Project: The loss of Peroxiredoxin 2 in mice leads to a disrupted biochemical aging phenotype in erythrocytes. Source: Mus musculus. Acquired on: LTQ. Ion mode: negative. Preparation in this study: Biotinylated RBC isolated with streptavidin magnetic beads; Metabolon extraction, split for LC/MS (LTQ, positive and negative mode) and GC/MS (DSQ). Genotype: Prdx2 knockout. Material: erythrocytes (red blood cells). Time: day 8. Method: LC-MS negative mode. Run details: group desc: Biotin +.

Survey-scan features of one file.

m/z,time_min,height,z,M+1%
828.4,5.92,7.8e3,-,-
752.4,5.92,6.4e3,-,-
840.4,5.92,5.5e3,-,-
396.3,5.93,9.5e3,-,-
679.8,5.93,8.4e3,-,-
363.3,5.93,8.2e3,-,-
606.6,5.93,8.1e3,-,-
668.5,5.93,7.7e3,-,-
377.3,5.93,6.1e3,-,-
203.2,5.93,5.7e3,-,-
402.2,5.93,5.4e3,-,-
443.3,5.93,5.3e3,-,-
574.6,5.93,4.9e3,-,-
696.4,5.93,4.9e3,-,-
385.0,5.93,4.8e3,-,-
226.2,5.93,4.8e3,-,-
509.6,5.93,4.0e3,-,-
304.3,5.93,2.7e3,-,-
329.3,5.93,1.4e4,-,-
131.1,5.93,1.3e4,-,-
460.5,5.93,9.8e3,-,-
461.3,5.93,9.7e3,-,-
348.4,5.93,9.4e3,-,-
476.6,5.93,8.5e3,-,-
397.4,5.93,8.3e3,-,-
710.3,5.93,7.2e3,-,-
465.6,5.93,6.4e3,-,-
705.5,5.93,5.3e3,-,-
302.2,5.93,4.5e3,-,-
307.3,5.93,4.4e3,-,-
715.8,5.93,4.0e3,-,-
202.2,5.93,3.9e3,-,-
673.8,5.93,3.6e3,-,-
216.3,5.93,3.5e3,-,-
520.5,5.94,8.6e3,-,-
477.4,5.94,7.5e3,-,-
829.5,5.94,6.9e3,-,-
707.6,5.94,6.7e3,-,-
723.5,5.94,6.6e3,1,70
691.5,5.94,6.0e3,-,-
